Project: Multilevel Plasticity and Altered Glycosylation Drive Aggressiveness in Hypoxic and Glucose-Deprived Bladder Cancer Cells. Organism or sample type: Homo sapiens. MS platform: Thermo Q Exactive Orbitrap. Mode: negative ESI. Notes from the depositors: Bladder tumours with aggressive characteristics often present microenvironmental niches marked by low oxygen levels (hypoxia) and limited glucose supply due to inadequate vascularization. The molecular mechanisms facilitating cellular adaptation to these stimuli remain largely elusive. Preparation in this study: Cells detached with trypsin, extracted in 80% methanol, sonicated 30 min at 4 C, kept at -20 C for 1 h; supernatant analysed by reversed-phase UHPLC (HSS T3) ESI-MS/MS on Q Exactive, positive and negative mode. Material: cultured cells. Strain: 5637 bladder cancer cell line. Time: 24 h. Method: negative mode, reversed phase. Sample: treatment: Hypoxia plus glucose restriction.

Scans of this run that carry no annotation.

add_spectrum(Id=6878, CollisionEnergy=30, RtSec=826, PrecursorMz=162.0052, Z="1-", ions={61.987: 15, 66.009: 60, 115.920: 100, 116.920: 6, 118.015: 85, 118.992: 6})

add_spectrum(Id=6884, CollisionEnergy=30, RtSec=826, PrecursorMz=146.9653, ions={57.974: 9, 61.987: 100})

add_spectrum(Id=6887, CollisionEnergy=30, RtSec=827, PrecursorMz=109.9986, ions={65.997: 2, 66.009: 4, 67.029: 2, 99.925: 7, 109.999: 100})

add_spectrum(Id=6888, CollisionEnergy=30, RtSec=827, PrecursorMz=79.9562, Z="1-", ions={79.956: 100})

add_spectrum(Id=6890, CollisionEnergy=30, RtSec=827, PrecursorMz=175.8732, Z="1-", ions={95.916: 100})

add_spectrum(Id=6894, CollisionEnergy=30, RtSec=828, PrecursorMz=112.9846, ions={68.995: 100, 95.951: 4})

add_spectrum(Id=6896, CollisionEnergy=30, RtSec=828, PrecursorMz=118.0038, ions={66.009: 100, 100.925: 7, 118.004: 17})

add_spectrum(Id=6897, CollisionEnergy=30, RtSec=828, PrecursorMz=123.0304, ions={64.005: 4, 65.997: 9, 79.956: 6, 90.103: 5, 95.013: 6, 96.019: 100})

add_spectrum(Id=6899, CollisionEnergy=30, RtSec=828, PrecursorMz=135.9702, ions={65.013: 6, 66.009: 5, 93.020: 5, 109.941: 100, 135.970: 16})

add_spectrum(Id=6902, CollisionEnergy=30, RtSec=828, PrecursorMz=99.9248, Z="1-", ions={70.827: 1, 80.995: 2, 84.465: 1, 97.316: 2, 99.925: 100})

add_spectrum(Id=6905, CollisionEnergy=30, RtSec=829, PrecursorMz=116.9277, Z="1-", ions={66.009: 22, 90.009: 4, 99.925: 26, 100.925: 3, 116.928: 100})

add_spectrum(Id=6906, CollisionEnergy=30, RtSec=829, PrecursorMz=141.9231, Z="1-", ions={99.925: 100, 100.925: 6, 109.933: 13, 141.923: 7})

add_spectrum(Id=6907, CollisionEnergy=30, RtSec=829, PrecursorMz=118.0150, ions={66.009: 100, 100.925: 9, 118.015: 75})

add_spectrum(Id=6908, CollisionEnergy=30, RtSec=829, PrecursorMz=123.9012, ions={63.081: 2, 65.997: 5, 79.956: 11, 94.980: 13, 96.019: 24, 96.959: 10, 106.980: 3, 123.901: 100})

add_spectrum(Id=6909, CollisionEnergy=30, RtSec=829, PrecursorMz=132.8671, ions={65.997: 4, 68.995: 65, 77.013: 3, 90.009: 10, 106.004: 6, 106.040: 3, 112.985: 23, 115.003: 5, 115.920: 41, 132.867: 100})

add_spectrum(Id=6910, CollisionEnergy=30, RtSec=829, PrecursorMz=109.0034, ions={65.013: 57, 66.008: 91, 81.992: 100, 99.925: 77, 109.003: 79})

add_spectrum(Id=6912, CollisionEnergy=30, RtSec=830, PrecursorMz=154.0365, ions={66.008: 8, 80.964: 5, 85.003: 66, 87.999: 100, 96.959: 16, 103.994: 5, 127.025: 99, 154.037: 7})

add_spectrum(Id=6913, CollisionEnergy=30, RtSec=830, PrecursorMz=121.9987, ions={58.033: 7, 61.987: 49, 79.956: 9, 94.980: 10, 96.019: 100})

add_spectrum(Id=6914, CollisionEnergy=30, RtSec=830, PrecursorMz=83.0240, ions={66.480: 2, 66.958: 10, 68.385: 2, 83.024: 100})

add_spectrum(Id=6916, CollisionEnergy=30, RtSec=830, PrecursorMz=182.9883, ions={68.995: 59, 112.985: 100})

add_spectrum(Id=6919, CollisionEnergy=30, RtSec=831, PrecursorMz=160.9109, ions={66.009: 26, 90.009: 11, 115.920: 70, 116.920: 13, 116.928: 7, 117.918: 11, 118.015: 41, 123.902: 12, 125.899: 22, 134.046: 3, 142.924: 3, 160.911: 100})

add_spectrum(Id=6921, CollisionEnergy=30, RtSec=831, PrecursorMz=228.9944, ions={61.987: 12, 68.995: 23, 74.938: 8, 112.985: 100, 165.054: 18, 172.211: 12})

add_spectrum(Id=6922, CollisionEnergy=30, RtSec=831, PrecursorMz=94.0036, ions={65.997: 11, 66.008: 19, 67.001: 17, 69.905: 8, 79.956: 21, 83.876: 8, 88.105: 9, 94.004: 100})

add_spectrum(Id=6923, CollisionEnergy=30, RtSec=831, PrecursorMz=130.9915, ions={61.987: 100})

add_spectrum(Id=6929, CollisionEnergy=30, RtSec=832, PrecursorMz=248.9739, ions={67.005: 3, 94.131: 4, 119.053: 4, 165.044: 7, 165.056: 5, 170.988: 7, 184.002: 7, 248.974: 100})

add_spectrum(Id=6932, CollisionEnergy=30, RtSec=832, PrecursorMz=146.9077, ions={57.975: 10, 61.987: 100, 146.908: 6})

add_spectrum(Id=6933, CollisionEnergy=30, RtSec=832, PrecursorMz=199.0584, ions={61.987: 100})

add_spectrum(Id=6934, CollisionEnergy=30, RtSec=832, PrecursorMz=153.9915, ions={66.009: 10, 68.994: 4, 85.003: 65, 87.999: 95, 96.959: 17, 109.938: 4, 127.025: 100, 153.992: 91})

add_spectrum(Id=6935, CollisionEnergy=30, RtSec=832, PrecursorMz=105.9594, ions={51.996: 2, 61.987: 2, 65.013: 17, 105.960: 100})

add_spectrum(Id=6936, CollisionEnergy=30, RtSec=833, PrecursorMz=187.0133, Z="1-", ions={66.009: 100, 77.889: 43, 87.904: 41, 90.009: 49, 125.024: 42, 125.096: 58, 144.008: 50, 165.044: 65, 165.098: 55})

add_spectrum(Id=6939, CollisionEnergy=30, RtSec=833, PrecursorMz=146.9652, ions={57.974: 9, 61.987: 100})

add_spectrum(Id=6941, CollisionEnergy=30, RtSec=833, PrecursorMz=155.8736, ions={57.974: 100, 77.005: 13, 80.964: 24, 85.003: 30, 108.990: 12, 113.925: 9, 155.874: 83})

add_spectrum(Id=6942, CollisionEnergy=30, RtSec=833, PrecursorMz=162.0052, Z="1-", ions={61.987: 16, 66.009: 46, 115.920: 100, 116.920: 7, 118.015: 72, 118.992: 6})

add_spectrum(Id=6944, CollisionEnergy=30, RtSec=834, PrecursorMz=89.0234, ions={61.803: 3, 65.002: 4, 89.023: 100})

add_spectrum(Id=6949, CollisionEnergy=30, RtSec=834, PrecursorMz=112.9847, ions={68.995: 100})

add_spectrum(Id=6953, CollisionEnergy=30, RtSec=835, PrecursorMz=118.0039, ions={66.009: 100, 100.925: 9, 118.004: 15})

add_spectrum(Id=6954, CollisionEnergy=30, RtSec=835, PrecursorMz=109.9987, ions={66.009: 4, 81.011: 2, 91.106: 2, 109.999: 100})

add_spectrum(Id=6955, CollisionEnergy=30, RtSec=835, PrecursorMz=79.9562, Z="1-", ions={79.956: 100})

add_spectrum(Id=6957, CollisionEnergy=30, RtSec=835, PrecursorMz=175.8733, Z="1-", ions={95.916: 100})

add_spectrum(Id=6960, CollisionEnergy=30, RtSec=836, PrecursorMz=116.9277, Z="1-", ions={66.009: 14, 90.009: 2, 99.925: 26, 100.925: 2, 116.928: 100})

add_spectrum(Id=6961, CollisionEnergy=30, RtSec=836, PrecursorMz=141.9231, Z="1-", ions={99.925: 100, 100.925: 7, 109.933: 11, 141.924: 6})

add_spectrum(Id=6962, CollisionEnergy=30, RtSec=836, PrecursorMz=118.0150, ions={66.009: 100, 100.925: 9, 118.015: 64})

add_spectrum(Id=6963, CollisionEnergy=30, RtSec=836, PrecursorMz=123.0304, ions={65.997: 5, 79.956: 6, 94.980: 17, 96.019: 100, 123.031: 4})

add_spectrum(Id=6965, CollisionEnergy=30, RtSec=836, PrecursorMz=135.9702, ions={65.013: 5, 66.009: 5, 109.941: 100, 135.970: 13})

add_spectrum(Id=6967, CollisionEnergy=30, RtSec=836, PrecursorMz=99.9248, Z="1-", ions={61.543: 1, 79.019: 1, 99.925: 100})

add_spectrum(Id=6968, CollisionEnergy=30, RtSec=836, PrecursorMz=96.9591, ions={71.931: 1, 79.956: 5, 96.959: 100})

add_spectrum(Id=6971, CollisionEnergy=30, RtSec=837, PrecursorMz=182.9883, ions={68.995: 55, 112.985: 100})

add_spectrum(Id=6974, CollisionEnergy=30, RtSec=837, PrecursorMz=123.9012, ions={64.031: 2, 65.997: 4, 79.956: 10, 84.950: 2, 94.980: 15, 96.019: 21, 96.959: 15, 123.901: 100})

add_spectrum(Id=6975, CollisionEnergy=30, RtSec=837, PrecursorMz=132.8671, ions={68.995: 65, 87.045: 3, 90.009: 4, 106.004: 3, 112.985: 19, 115.003: 4, 115.920: 36, 116.920: 3, 132.867: 100})

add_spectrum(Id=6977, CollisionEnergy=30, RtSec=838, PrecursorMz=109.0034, ions={65.013: 49, 66.008: 74, 81.992: 98, 99.925: 57, 109.004: 100})

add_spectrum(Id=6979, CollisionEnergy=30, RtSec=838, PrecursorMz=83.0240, ions={64.958: 2, 66.958: 2, 83.024: 100})

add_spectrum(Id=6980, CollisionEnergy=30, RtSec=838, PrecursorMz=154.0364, ions={66.009: 7, 85.003: 64, 87.999: 100, 96.959: 14, 102.030: 5, 127.025: 85, 154.037: 8})

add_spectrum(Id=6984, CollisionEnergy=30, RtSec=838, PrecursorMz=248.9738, ions={69.072: 4, 114.935: 6, 165.041: 8, 170.988: 10, 184.002: 7, 248.974: 100})

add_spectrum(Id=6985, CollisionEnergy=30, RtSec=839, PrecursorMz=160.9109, ions={66.009: 30, 90.008: 11, 115.920: 72, 116.920: 11, 116.928: 10, 117.918: 9, 118.015: 46, 123.901: 13, 125.899: 29, 134.046: 6, 160.911: 100})

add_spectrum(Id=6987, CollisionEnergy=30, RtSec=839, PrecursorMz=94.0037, ions={65.997: 14, 66.009: 24, 79.956: 28, 88.979: 12, 94.004: 100})

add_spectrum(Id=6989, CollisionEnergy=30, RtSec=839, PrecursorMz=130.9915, ions={61.987: 100})

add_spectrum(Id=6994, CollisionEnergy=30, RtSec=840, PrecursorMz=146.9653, ions={57.974: 10, 61.987: 100})

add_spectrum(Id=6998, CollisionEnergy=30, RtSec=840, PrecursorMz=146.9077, ions={57.974: 10, 61.987: 100, 146.908: 7})

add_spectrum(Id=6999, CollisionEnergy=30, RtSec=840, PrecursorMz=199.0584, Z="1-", ions={61.987: 100})

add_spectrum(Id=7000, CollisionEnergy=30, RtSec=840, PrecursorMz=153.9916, ions={66.009: 9, 68.994: 5, 80.964: 5, 85.003: 61, 87.999: 89, 95.954: 4, 96.959: 7, 103.995: 7, 121.931: 4, 127.025: 90, 153.992: 100})

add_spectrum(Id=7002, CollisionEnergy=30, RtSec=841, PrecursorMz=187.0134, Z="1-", ions={61.987: 51, 63.955: 53, 64.061: 47, 66.009: 69, 90.009: 93, 91.017: 54, 111.079: 55, 125.097: 69, 144.007: 100, 165.058: 96})

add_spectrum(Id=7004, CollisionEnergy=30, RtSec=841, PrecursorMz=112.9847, ions={68.995: 100})

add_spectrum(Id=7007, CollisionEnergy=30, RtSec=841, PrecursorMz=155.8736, ions={57.974: 100, 66.009: 5, 77.005: 24, 79.956: 5, 80.964: 35, 85.003: 35, 108.990: 13, 113.925: 15, 155.874: 81})

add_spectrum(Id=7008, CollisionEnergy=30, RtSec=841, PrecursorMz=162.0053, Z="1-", ions={61.987: 15, 66.009: 59, 115.920: 100, 116.920: 10, 118.015: 91, 118.992: 7, 125.900: 6})

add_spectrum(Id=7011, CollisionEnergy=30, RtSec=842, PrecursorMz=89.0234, ions={80.126: 4, 81.227: 4, 89.023: 100})

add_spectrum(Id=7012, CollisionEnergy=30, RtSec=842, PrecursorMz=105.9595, ions={60.501: 2, 63.196: 3, 63.577: 3, 65.013: 14, 68.513: 3, 85.589: 3, 105.960: 100})

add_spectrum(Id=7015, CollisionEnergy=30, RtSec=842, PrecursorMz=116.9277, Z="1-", ions={66.009: 11, 90.008: 2, 99.925: 24, 100.925: 2, 116.928: 100})

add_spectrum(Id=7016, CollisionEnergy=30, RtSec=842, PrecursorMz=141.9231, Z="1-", ions={99.925: 100, 100.925: 7, 109.933: 12, 141.923: 8})

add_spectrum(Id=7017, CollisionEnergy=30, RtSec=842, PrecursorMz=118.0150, ions={66.009: 100, 100.925: 8, 118.015: 68})

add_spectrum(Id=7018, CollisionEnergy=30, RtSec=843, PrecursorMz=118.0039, ions={66.009: 100, 100.925: 8, 118.004: 14})

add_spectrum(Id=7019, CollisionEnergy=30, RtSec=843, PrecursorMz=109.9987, ions={65.997: 2, 66.009: 3, 99.925: 8, 109.999: 100})

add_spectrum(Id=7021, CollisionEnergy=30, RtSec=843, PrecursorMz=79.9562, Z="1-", ions={79.956: 100})

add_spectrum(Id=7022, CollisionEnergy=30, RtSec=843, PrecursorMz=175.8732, ions={95.916: 100})

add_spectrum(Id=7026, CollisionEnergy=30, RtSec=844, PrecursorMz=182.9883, ions={68.995: 60, 112.985: 100})
